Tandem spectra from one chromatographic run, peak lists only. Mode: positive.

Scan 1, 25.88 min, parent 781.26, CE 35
strong (>30%): 324.67 391.34 496.51 563.29 623.13 647.14 692.76 714.27
medium (5-30%): 589.16 764.12

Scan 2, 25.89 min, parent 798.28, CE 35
strong (>30%): 279.46 534.06 637.42 648.34 666.23 668.17 767.51
medium (5-30%): 298.40 384.28 551.90

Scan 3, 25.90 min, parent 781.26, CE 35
strong (>30%): 438.72 485.14 517.31 530.15 535.39 538.31 611.61 642.29 716.98 746.39

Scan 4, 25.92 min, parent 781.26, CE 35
strong (>30%): 322.76 520.06 574.97 600.27 648.40 699.04 700.09 703.48 762.36 763.48

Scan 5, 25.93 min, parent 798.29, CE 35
strong (>30%): 386.38 504.56 531.95 570.33 592.14 605.56 623.96 721.66 749.58 781.46

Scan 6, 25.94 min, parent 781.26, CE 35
strong (>30%): 367.32 425.47 463.13 530.03 601.17 615.49 649.14 681.61 764.47
medium (5-30%): 658.51

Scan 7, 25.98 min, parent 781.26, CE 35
strong (>30%): 436.01 543.53 617.29 631.86 640.47 648.34 649.15 651.07 737.31 762.46

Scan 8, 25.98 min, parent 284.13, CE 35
strong (>30%): 151.97 266.83
medium (5-30%): 104.90 162.84 169.09 179.93 266.13
weak (<5%): 239.17 265.14

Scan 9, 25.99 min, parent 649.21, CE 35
strong (>30%): 249.14 285.14 307.02 396.77 402.25 410.85 515.81 516.51 623.52 630.99

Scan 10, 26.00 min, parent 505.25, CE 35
strong (>30%): 487.13
medium (5-30%): 148.14 288.32 330.95 334.34 340.16 342.97 390.24 416.56 461.06

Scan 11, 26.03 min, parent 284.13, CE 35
strong (>30%): 266.91
medium (5-30%): 104.85 151.95 169.00 266.11
weak (<5%): 162.98 180.11

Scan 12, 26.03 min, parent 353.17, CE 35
strong (>30%): 159.99 191.10 310.22 322.20
medium (5-30%): 147.94
weak (<5%): 335.09

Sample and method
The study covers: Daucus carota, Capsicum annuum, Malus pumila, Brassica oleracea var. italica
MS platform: LTQ-FT (Thermo Fisher Scientific)
Sample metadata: isolate: KDRI2022_SE62_KP010; tissue: peeled fruit; organism: Citrus unshiu
Title: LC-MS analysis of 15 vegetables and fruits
